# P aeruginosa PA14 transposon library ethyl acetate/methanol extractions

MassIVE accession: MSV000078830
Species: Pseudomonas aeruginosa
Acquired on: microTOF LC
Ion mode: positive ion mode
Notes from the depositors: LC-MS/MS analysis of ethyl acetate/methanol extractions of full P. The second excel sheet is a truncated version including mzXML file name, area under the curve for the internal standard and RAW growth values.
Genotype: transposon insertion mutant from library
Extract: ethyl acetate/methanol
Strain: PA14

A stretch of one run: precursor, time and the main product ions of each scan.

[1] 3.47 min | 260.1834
Ion m/z	RA
175.0666	100
159.0701	51
172.0768	46
188.0736	42
186.0916	40
162.0567	25
158.0626	19
176.0686	17
147.0699	15
258.1714	15
146.0581	12
202.0923	11
189.0748	10
93.0620	9
232.1689	9
119.0718	9
160.0741	8
201.0786	8
187.0924	8
129.0620	7
184.0780	7
242.1617	7
198.1068	7
183.0705	6
204.0999	6
132.0847	5
133.0591	5
140.0019	5
173.0851	5
199.0950	5
163.0540	5
174.0592	4
185.0855	4
234.9453	4

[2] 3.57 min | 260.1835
Ion m/z	RA
175.0683	100
159.0730	53
188.0748	24
147.0713	21
172.0804	21
186.0931	14
146.0656	14
158.0646	10
130.0635	9
258.1608	8
176.0723	8
198.0973	8
162.0559	8
189.0775	6
160.0746	6
174.0596	5
187.1033	5
104.0538	4
190.0826	4
196.0936	3
144.0467	3
184.0726	3
196.0222	3
168.0902	3
116.0544	3
145.0706	3
183.0708	3
178.0771	2
107.0551	2
128.0504	2
182.1147	2
105.0596	2
148.0777	2
131.0686	2
213.1175	2
232.1596	2

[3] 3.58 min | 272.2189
Ion m/z	RA
184.0820	100
270.1918	99
159.0692	71
172.0788	53
186.0903	33
175.0663	32
146.0624	25
185.0858	25
173.0854	21
200.1039	15
169.0834	14
132.0850	14
130.0708	11
212.1185	11
158.0588	11
144.0816	10
198.0940	10
213.1223	8
186.0191	8
160.0969	7

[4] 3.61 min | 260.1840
Ion m/z	RA
175.0664	100
159.0709	39
147.0702	29
188.0739	28
176.0716	20
172.0820	17
186.0855	15
160.0746	11
189.0786	10
184.0822	10
119.0745	10
162.0614	8
258.1566	7
146.0658	7
133.0536	7
174.0509	5
185.0825	5
202.0910	4
242.1642	4
214.1273	3
200.0980	3
182.0973	3
212.1089	3
91.0561	3
144.0496	3
105.0333	3
199.1047	3
155.0796	3
173.0891	3
177.0746	3
163.0703	2
243.1648	2
132.0823	2
198.0979	2
158.0663	2
187.1063	2

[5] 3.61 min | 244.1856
Ion m/z	RA
159.0723	100
172.0797	65
184.0756	65
242.1557	62
175.0643	36
186.0948	24
161.0741	19
160.0758	16
185.0910	14
228.0595	14
188.0721	13
199.1040	13
195.1038	12
176.0666	12
120.0502	11
158.0661	10
187.0677	10
147.0622	8

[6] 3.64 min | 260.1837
Ion m/z	RA
175.0655	100
159.0741	44
188.0731	35
172.0784	30
146.0613	25
147.0703	24
158.0631	22
186.0935	16
176.0720	16
258.1584	12
148.0717	11
189.0819	9
162.0588	9
184.0766	9
174.0646	8
185.0863	7
130.0679	6
131.0755	6
134.0625	6
198.0942	6
160.0708	5
119.0796	4
144.0450	4
200.1213	4
242.1571	4
174.1683	4
212.9448	4
91.0498	3
195.1034	3
92.0622	3
106.8702	3
161.0414	3
183.0702	3
196.0751	3
202.1372	3
221.0859	3

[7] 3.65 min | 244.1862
Ion m/z	RA
159.0709	100
184.0788	25
172.0783	17
173.0859	15
130.0657	12
160.0692	11
161.0737	9
162.0566	9
185.0835	8
146.0619	7
168.0732	7
145.0545	6
186.1004	6
200.1123	6
175.0660	5
199.1036	5
158.0623	4
213.0937	4
242.1623	4

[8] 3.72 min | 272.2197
Ion m/z	RA
159.0713	100
270.1889	90
184.0780	82
172.0812	72
185.0869	34
175.0685	24
160.0743	18
168.0901	10
188.0722	9
130.0707	8
173.0804	7
97.0704	7
186.0928	7
198.0945	7
199.0963	7
174.0644	6
205.7791	5
146.0643	5
169.0833	5
132.0922	4
200.1038	4
214.1201	4
116.0612	4
163.0623	4
131.0467	4
164.9889	3
143.0809	3
195.0594	3
158.0627	3

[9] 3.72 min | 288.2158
Ion m/z	RA
286.1829	100
198.0956	97
270.1907	95
159.0705	94
172.0819	55
184.0757	37
186.0617	32
160.0785	27
282.3398	26
74.0578	22
175.0660	22
185.0831	21
188.0809	20
158.0627	17
144.0432	16
203.0995	16
176.0751	15
200.1038	15
241.1315	15
271.2042	15
272.1825	15
146.0854	13
171.0954	13
268.1801	13
199.1059	13
233.2193	13
173.0885	12
174.0975	10
202.0925	10
254.1914	10
183.0793	9
213.1128	9

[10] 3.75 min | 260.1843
Ion m/z	RA
175.0659	100
159.0709	87
172.0789	28
186.0918	27
188.0760	25
147.0704	22
160.0746	20
162.0595	19
158.0628	14
146.0637	12
258.1572	10
200.1100	9
176.0727	9
184.0777	8
198.0912	6
173.0869	6
187.0979	6
116.0542	4
118.0700	4
148.0762	3
183.0723	3
214.1351	3
190.0827	3
130.0757	3
177.0771	3
215.1271	3
226.1283	3
212.1055	3
201.0784	2
144.0615	2
229.1385	2
119.0812	2
202.0885	2
242.1539	2
182.0970	2
187.8096	2

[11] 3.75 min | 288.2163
Ion m/z	RA
270.1891	100
159.0714	59
271.1923	21
160.0747	16
184.0781	15
172.0787	14
286.1840	12
185.0857	11
199.0947	10
198.0981	8
272.1948	7
162.0601	6
175.0649	6
189.0784	5
130.0631	4
186.0944	4
158.0604	3
214.1245	3
202.0920	3
163.0570	3
213.1156	3
161.0819	3
173.0765	3
182.0970	3
228.1458	2
145.0545	2
273.2451	2
168.0783	2
179.9614	2
197.0851	2
210.0946	2
251.9701	2
170.0957	2
174.0789	2
170.9197	2

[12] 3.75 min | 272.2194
Ion m/z	RA
270.1899	100
159.0714	77
184.0778	77
172.0784	67
185.0837	46
175.0651	26
186.0940	16
188.0718	14
173.0830	12
160.0766	12
163.0620	11
162.0507	9
168.0883	8
158.0624	8
196.0841	8
130.0704	5
199.0940	5
145.0606	5
178.0511	5
254.1604	4
115.9923	4
147.0642	4
183.0767	4
225.1421	4
198.0976	4
120.0501	3
161.0738	3
270.3342	3

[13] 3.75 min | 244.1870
Ion m/z	RA
159.0705	100
184.0793	41
172.0773	40
242.1543	20
175.0631	16
160.0707	14
186.0616	9
185.0865	9
188.0718	8
147.0710	8
174.0863	7
145.0699	7
173.0883	6
103.0567	6
120.0850	6
146.0620	6
93.0680	5
198.0688	4

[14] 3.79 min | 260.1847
Ion m/z	RA
175.0662	100
159.0715	92
186.0925	48
147.0713	36
172.0794	30
158.0620	25
176.0719	20
162.0580	18
198.0927	17
188.0734	15
160.0726	13
146.0644	12
184.0767	11
173.0825	10
120.0509	8
144.0463	7
214.1292	7
200.1134	7
189.0809	6
163.0620	6
183.0679	6
258.1465	6
212.1059	5
174.0596	5
202.0887	5
187.0898	5
185.0873	4
161.0721	4
156.0812	3
199.9682	3
130.0650	3
199.0930	3
154.0696	3
148.0709	2
170.0694	2
202.9539	2

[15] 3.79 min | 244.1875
Ion m/z	RA
159.0713	100
175.0650	33
172.0789	32
184.0804	31
146.0620	24
160.0762	24
185.0878	19
242.1574	11
186.0624	8
130.0777	8
189.0738	8
147.0682	7
174.0591	7
105.0659	7
115.0606	6
126.0814	6
204.0815	6
158.0704	6
181.0920	5
188.0675	5
183.0789	5
199.1128	5
91.0621	5
161.0820	4
173.0849	4
187.0679	4

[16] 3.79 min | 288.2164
Ion m/z	RA
286.1847	100
159.0728	93
175.0694	40
198.0943	33
158.0624	29
174.0591	26
270.1890	20
160.0799	19
184.0771	19
147.0652	17
171.0698	16
240.1409	15
188.0746	13
176.0748	12
146.0620	11
271.1936	10
223.2333	10
228.1073	10
144.0506	9
185.0854	9
183.0775	9
120.0571	7
145.0546	7
169.0830	7
178.0511	7
189.0873	7
116.0541	7
170.0874	7
186.0750	7
211.0979	7
130.0777	6
90.9830	6
173.0849	6
197.0852	5
172.0889	5
191.0646	5

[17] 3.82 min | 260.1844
Ion m/z	RA
175.0662	100
159.0705	74
172.0791	34
146.0626	33
147.0725	27
186.0885	22
188.0737	21
162.0575	20
176.0689	19
183.0690	18
258.1541	18
198.0953	18
184.0807	17
158.0656	15
160.0752	14
199.1012	13
214.1291	8
174.0643	7
200.1053	7
130.0733	6
242.1611	5
148.0754	5
187.1013	5
189.0803	4
156.0805	4
116.0541	3
240.1421	3
185.0827	3
226.1226	3
144.0567	3
118.0678	3
120.0500	3
201.0994	3
129.0764	3
171.0687	3
132.0479	2

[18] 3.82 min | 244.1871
Ion m/z	RA
159.0726	100
184.0772	53
185.0838	47
242.1589	27
172.0795	19
173.0850	16
158.0630	16
160.0740	12
186.0911	11
175.0642	10
130.0668	9
156.0891	7
198.1006	7
168.0850	5
169.0912	5
199.1010	5
211.0793	5
161.0819	5
188.0718	4
120.0546	4
155.0794	3
103.0566	3
200.1170	3
214.1185	3
184.0029	3
228.0398	3
183.0672	2
147.0729	2
187.0646	2

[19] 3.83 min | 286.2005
Ion m/z	RA
159.0705	100
175.0682	74
186.0902	71
198.0940	59
162.0549	56
146.0654	54
158.0624	52
184.0763	48
160.0803	33
174.0603	33
188.0770	33
270.1930	32
130.0731	30
214.1279	30
200.1076	28
202.0920	27
128.0573	26
147.0729	23
172.0835	23
240.1393	21
284.2129	20
183.0832	20
173.0849	19
143.0425	18
156.0811	18
201.0784	18
189.0800	16
161.0495	16
226.1283	15
105.0397	15
187.0641	15
271.1837	15
154.9524	14
196.0841	14
170.0624	13
185.0766	13

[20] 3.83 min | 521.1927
Ion m/z	RA
260.1704	100
259.1680	18
138.0551	13
262.1694	12
83.0881	11
198.0976	9
85.1047	8
256.1765	6
261.1629	6
245.1764	5

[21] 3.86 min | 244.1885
Ion m/z	RA
159.0724	100
172.0796	52
160.0744	10
173.0832	8
242.1576	7
186.0594	5
184.0836	5
130.0697	4
158.0654	4
174.0908	3
185.0785	3
161.0799	3

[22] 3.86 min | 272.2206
Ion m/z	RA
159.0710	100
270.1910	85
184.0794	81
172.0798	57
185.0866	47
186.0934	26
160.0775	16
173.0918	11
198.0942	10
175.0639	10
168.0745	7
187.0940	7
214.1258	6
171.0614	4
132.0480	4
189.1095	4
202.0558	3
130.0697	3
162.0542	3
169.0829	3
188.0778	3
226.0804	3
231.0143	3
210.1080	3
183.0703	3
158.0660	3
103.0567	2
146.0620	2
147.0652	2
229.1771	2
145.0665	2
228.1458	2
253.2263	2

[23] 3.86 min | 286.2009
Ion m/z	RA
175.0683	100
198.0944	86
159.0725	79
183.0717	67
160.0770	66
188.0821	62
162.0555	47
186.0912	47
184.0738	41
185.0872	41
174.0621	35
200.0801	35
158.0678	32
284.1916	28
176.0663	25
172.0741	24
156.0992	21
244.1594	19
168.0980	18
204.1087	17
155.0635	16
170.0624	16
226.1236	16
246.1855	15
186.1622	14
202.0830	14
251.0602	14
271.1838	14
146.0697	14
167.0830	14
240.1434	14
134.0699	12
196.0841	12
212.0807	12
201.0874	12
258.1494	11

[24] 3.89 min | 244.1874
Ion m/z	RA
159.0725	100
172.0797	46
186.0577	8
242.1563	7
160.0772	6
158.0615	6
130.0653	6
184.0780	5
185.0814	4
170.0459	3
199.0589	3
187.0942	3
173.0810	3
131.0757	3
161.0868	3
92.0746	2
188.0836	2
120.0502	2
174.0936	2
183.0704	2
200.0699	2

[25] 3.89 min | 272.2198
Ion m/z	RA
270.1903	100
159.0723	90
172.0781	61
185.0867	52
184.0797	45
173.0846	29
186.0925	14
160.0766	12
168.0834	11
198.0978	10
200.1005	6
158.0680	6
214.1281	5
188.0780	4
183.0791	4
199.0978	4
167.0750	3
174.0926	3
175.0671	3
103.0568	3
146.0702	3
145.0590	3
240.1028	2
176.0750	2
224.0819	2
186.9373	2
187.0942	2
269.8735	2

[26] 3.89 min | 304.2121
Ion m/z	RA
286.1855	100
159.0739	40
287.1855	40
184.0805	24
158.0602	21
175.0663	18
146.0621	16
162.0543	13
199.1007	12
183.0704	11
240.1423	11
186.0856	10
174.0592	9
198.0998	9
268.1693	9
177.0784	9
154.0651	8
144.0507	7
188.0720	7
302.1920	7
172.0802	7
160.0771	7
214.0908	7
284.1879	7
200.0843	7
201.0876	7
189.0874	6
270.1877	6
176.0789	5
226.1190	5
298.2005	5

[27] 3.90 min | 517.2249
Ion m/z	RA
260.1698	100
261.1764	18
369.1932	10
363.0825	8
368.1407	8
469.5260	8
245.1767	7
244.1796	7
290.0606	7
258.1930	7
351.0378	6
327.0044	6
355.0381	6
289.0301	6
187.0942	6
220.0638	6
445.3291	6
482.1794	5
259.1543	5
343.2232	5
388.1706	5
273.2243	5

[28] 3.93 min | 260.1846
Ion m/z	RA
159.0714	100
175.0668	99
186.0946	43
172.0801	30
147.0719	21
158.0635	20
188.0748	20
176.0694	20
162.0584	19
146.0618	12
160.0749	11
173.0848	8
116.0548	6
187.0940	6
189.0779	6
214.1307	5
130.0678	4
144.0505	4
200.1106	3
190.0807	3
242.1580	3
163.0589	3
120.0487	2
184.0806	2
134.0627	2
118.0682	2
143.0750	2

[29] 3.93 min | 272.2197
Ion m/z	RA
270.1893	100
159.0718	90
184.0788	89
185.0855	57
172.0797	45
160.0765	20
173.0871	16
186.0948	13
158.0641	12
168.0793	9
175.0641	7
198.0903	6
145.0546	6
188.0806	5
162.0690	5
214.1311	4
187.1075	4
170.0625	3
146.0669	3
212.1118	3
167.0874	3
174.0874	3
197.0942	3
213.1218	3
161.0502	3
132.0847	2
200.1035	2
147.0690	2
163.0702	2
183.0745	2
270.0244	2

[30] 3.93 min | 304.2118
Ion m/z	RA
286.1857	100
287.1877	24
159.0697	17
184.0787	9
189.0760	9
175.0622	9
174.0592	8
130.0632	7
195.9771	7
198.0923	7
176.0786	7
183.0704	6
188.0806	5
268.1588	5
153.1092	5
162.0582	5
154.0685	4
200.0704	4
147.0498	4
285.1741	4
288.1925	4
302.1919	4
173.0766	3
185.0854	3
146.0688	3
160.0989	3
186.0546	3
187.0592	3
199.0757	3
213.1125	3
202.0921	3
241.1905	3
170.1041	3
212.1087	3
258.1495	3
284.2061	3
